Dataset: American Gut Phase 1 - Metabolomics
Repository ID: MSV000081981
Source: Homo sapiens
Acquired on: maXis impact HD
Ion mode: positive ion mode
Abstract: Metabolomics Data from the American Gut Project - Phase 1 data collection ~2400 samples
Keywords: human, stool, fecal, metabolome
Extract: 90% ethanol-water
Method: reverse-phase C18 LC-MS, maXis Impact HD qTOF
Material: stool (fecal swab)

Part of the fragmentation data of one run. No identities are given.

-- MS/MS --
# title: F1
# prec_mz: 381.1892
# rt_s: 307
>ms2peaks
x=79.0545 y=6; x=85.1026 y=7; x=94.0331 y=5; x=121.1049 y=6; x=130.0721 y=7; x=139.0710 y=5;
x=158.0709 y=6; x=181.0349 y=7; x=202.1230 y=6; x=261.1511 y=9; x=279.1601 y=6; x=280.8496 y=7;
x=281.2204 y=7; x=321.1775 y=17; x=323.1640 y=5; x=327.2120 y=6; x=338.1765 y=7; x=363.2523 y=6;
x=375.1479 y=6; x=377.8472 y=6; x=379.1248 y=7; x=381.1911 y=100

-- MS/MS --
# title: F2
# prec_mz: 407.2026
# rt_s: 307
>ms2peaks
x=128.1162 y=9; x=138.0915 y=9; x=163.0318 y=10; x=163.1393 y=9; x=179.0344 y=10; x=197.1262 y=13;
x=209.1546 y=10; x=227.1381 y=11; x=265.1808 y=9; x=269.1404 y=10; x=287.1656 y=15; x=303.1838 y=10;
x=306.9752 y=12; x=347.1811 y=21; x=348.1917 y=10; x=349.1619 y=12; x=355.2560 y=9; x=365.2078 y=18;
x=373.2761 y=19; x=383.2128 y=16; x=394.0545 y=11; x=407.2022 y=100

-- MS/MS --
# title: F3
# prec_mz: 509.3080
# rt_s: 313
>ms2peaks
x=121.0672 y=6; x=135.0552 y=7; x=148.0453 y=8; x=152.0742 y=100; x=153.0359 y=7; x=153.1291 y=7;
x=154.0705 y=8; x=161.0950 y=7; x=199.1332 y=8; x=266.2391 y=10; x=313.1835 y=6; x=331.1992 y=7;
x=358.2351 y=9; x=369.2311 y=8; x=381.3118 y=8; x=382.3207 y=7; x=446.0325 y=8; x=446.3157 y=11;
x=453.3507 y=6; x=472.2687 y=8; x=492.2991 y=18; x=509.3100 y=18

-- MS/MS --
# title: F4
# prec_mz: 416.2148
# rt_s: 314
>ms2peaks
x=79.0514 y=2; x=81.0343 y=3; x=87.0404 y=2; x=92.0491 y=2; x=107.0834 y=4; x=119.0855 y=100;
x=120.0899 y=14; x=133.1034 y=3; x=135.0790 y=17; x=161.1336 y=3; x=181.1272 y=4; x=217.1597 y=2;
x=239.1731 y=2; x=243.1705 y=3; x=281.1344 y=3; x=281.1736 y=2; x=313.2690 y=2; x=340.7015 y=3;
x=341.2045 y=4; x=414.1630 y=3; x=414.3352 y=5; x=416.2130 y=3

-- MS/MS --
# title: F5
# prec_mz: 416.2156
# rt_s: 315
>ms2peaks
x=79.0546 y=2; x=91.0571 y=5; x=102.0464 y=2; x=104.0619 y=3; x=119.0853 y=100; x=120.0180 y=3;
x=120.0886 y=18; x=129.0518 y=4; x=130.0671 y=3; x=133.0978 y=4; x=135.0799 y=14; x=147.1153 y=3;
x=177.0863 y=3; x=197.0256 y=3; x=221.1572 y=4; x=233.0183 y=3; x=281.1360 y=2; x=339.2800 y=2;
x=368.1853 y=2; x=391.1425 y=5; x=392.1411 y=3; x=414.1613 y=2

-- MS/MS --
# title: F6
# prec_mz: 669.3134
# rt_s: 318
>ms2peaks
x=89.0608 y=15; x=110.0658 y=6; x=117.0948 y=7; x=123.1139 y=5; x=133.0901 y=7; x=135.0143 y=7;
x=155.0169 y=7; x=195.1165 y=5; x=224.1245 y=8; x=285.8371 y=5; x=343.1269 y=7; x=357.1495 y=100;
x=358.1553 y=28; x=378.1627 y=7; x=413.1233 y=6; x=489.3469 y=6; x=536.0558 y=6; x=607.3384 y=8;
x=630.3196 y=6; x=666.4698 y=7; x=666.9205 y=6; x=667.3240 y=7

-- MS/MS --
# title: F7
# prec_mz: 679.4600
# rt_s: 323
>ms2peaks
x=94.0772 y=2; x=125.0972 y=2; x=129.0692 y=2; x=143.0869 y=2; x=147.1197 y=2; x=177.1394 y=1;
x=199.1515 y=2; x=269.2205 y=2; x=311.1752 y=1; x=329.1464 y=1; x=353.1797 y=2; x=354.2116 y=2;
x=367.2170 y=2; x=427.7560 y=2; x=428.1798 y=2; x=486.2928 y=2; x=499.2798 y=2; x=569.3456 y=2;
x=660.5106 y=2; x=677.4467 y=2; x=677.5268 y=2; x=679.4607 y=100

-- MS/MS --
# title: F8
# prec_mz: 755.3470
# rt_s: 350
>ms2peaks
x=119.0844 y=5; x=133.0850 y=7; x=157.1031 y=6; x=171.1170 y=7; x=173.1350 y=6; x=183.1169 y=8;
x=211.1563 y=6; x=253.1990 y=6; x=314.2180 y=5; x=395.2174 y=6; x=455.2350 y=8; x=456.2383 y=5;
x=577.3111 y=5; x=633.3201 y=10; x=635.3159 y=10; x=693.3466 y=26; x=695.3307 y=21; x=696.3300 y=10;
x=697.3381 y=6; x=752.3979 y=5; x=753.3654 y=70; x=755.3459 y=100

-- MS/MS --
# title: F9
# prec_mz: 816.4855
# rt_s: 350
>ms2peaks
x=102.0697 y=8; x=133.0840 y=8; x=195.0017 y=8; x=248.1075 y=8; x=313.2295 y=6; x=313.2722 y=18;
x=314.2784 y=7; x=357.7167 y=7; x=393.2115 y=7; x=395.2579 y=8; x=433.2320 y=53; x=434.2398 y=7;
x=458.2693 y=6; x=476.2284 y=7; x=476.2745 y=100; x=477.2688 y=10; x=478.2791 y=7; x=728.3734 y=7;
x=737.4984 y=11; x=755.3879 y=8; x=813.4218 y=11; x=814.4721 y=7

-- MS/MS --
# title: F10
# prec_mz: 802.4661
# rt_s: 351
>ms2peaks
x=85.1036 y=6; x=171.1134 y=5; x=182.0130 y=5; x=313.2738 y=6; x=315.1756 y=6; x=323.1676 y=5;
x=395.1484 y=5; x=415.2178 y=11; x=433.2324 y=48; x=454.2886 y=7; x=454.3220 y=9; x=455.2893 y=7;
x=465.2476 y=6; x=476.2747 y=100; x=477.2715 y=36; x=578.3233 y=5; x=757.3444 y=7; x=759.3410 y=7;
x=798.5526 y=8; x=799.9991 y=6; x=800.4114 y=11; x=800.9264 y=9

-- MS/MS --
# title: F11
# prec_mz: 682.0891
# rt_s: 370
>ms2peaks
x=87.0428 y=29; x=89.0598 y=96; x=121.0623 y=22; x=131.0734 y=17; x=133.0870 y=88; x=144.0775 y=24;
x=147.0792 y=16; x=166.0908 y=39; x=177.1114 y=48; x=188.1025 y=17; x=221.1371 y=29; x=247.2050 y=37;
x=291.2309 y=31; x=407.2092 y=27; x=451.2341 y=17; x=674.4227 y=20; x=674.7609 y=21; x=678.4432 y=16;
x=679.1212 y=15; x=680.0972 y=59; x=680.4321 y=49; x=682.0858 y=100

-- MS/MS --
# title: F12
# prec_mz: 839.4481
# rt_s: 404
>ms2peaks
x=131.0871 y=4; x=133.0860 y=8; x=203.1819 y=4; x=479.3171 y=7; x=539.3419 y=11; x=584.5573 y=4;
x=599.3578 y=13; x=657.3892 y=8; x=659.3751 y=15; x=660.3763 y=4; x=719.3958 y=14; x=753.9389 y=4;
x=777.4362 y=12; x=779.4205 y=15; x=780.4075 y=8; x=781.4603 y=6; x=835.4880 y=11; x=835.6143 y=4;
x=836.4619 y=13; x=837.4584 y=73; x=837.5636 y=5; x=839.4393 y=100
